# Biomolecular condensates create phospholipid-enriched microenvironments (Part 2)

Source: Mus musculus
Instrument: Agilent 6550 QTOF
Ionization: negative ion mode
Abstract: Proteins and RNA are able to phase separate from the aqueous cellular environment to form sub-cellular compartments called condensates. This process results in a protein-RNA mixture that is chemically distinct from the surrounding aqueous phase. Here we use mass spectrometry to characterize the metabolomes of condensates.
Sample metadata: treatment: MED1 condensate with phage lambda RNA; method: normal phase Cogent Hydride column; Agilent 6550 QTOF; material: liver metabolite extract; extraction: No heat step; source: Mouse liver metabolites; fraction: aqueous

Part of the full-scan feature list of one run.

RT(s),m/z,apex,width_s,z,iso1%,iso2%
579,293.177,2.0e4,32,-,-,-
579,248.083,1.5e4,29,-,-,-
579,272.884,1.4e4,29,-,-,-
579,473.024,1.2e4,32,-,-,-
580,260.956,2.0e4,40,-,-,-
580,230.989,1.2e4,11,-,-,-
583,348.088,3.8e4,7,-,-,-
583,359.039,2.4e4,4,-,-,-
585,303.189,3.1e4,5,-,-,-
585,659.080,2.4e4,12,-,-,-
585,274.077,2.2e4,13,-,-,-
585,302.997,1.8e4,52,-,-,-
588,366.044,4.2e4,8,-,-,-
588,288.066,2.8e4,7,-,-,-
588,205.036,2.5e4,6,-,-,-
589,410.048,1.6e4,5,-,-,-
590,651.114,4.4e4,9,-,-,-
590,189.041,3.3e4,6,-,-,-
590,635.142,3.2e4,10,-,-,-
590,276.995,1.6e4,5,-,-,-
591,328.058,2.4e4,7,-,-,-
591,661.076,1.6e4,6,-,-,-
591,39.004,1.4e4,4,-,-,-
592,339.047,2.6e4,5,-,-,-
592,321.039,2.4e4,5,-,-,-
592,488.029,2.3e4,5,-,-,-
592,171.073,1.9e4,6,-,-,-
592,117.927,1.7e4,6,-,-,-
592,293.946,1.7e4,4,-,-,-
592,157.000,1.5e4,6,-,-,-
592,293.176,1.5e4,4,-,-,-
593,173.005,3.7e4,6,-,-,-
593,311.902,2.9e4,5,-,-,-
593,250.989,2.6e4,5,-,-,-
593,453.999,2.5e4,5,-,-,-
593,312.900,2.5e4,5,-,-,-
593,98.957,2.4e4,5,-,-,-
593,361.002,2.3e4,6,-,-,-
593,340.043,2.2e4,7,-,-,-
593,342.003,2.1e4,6,-,-,-
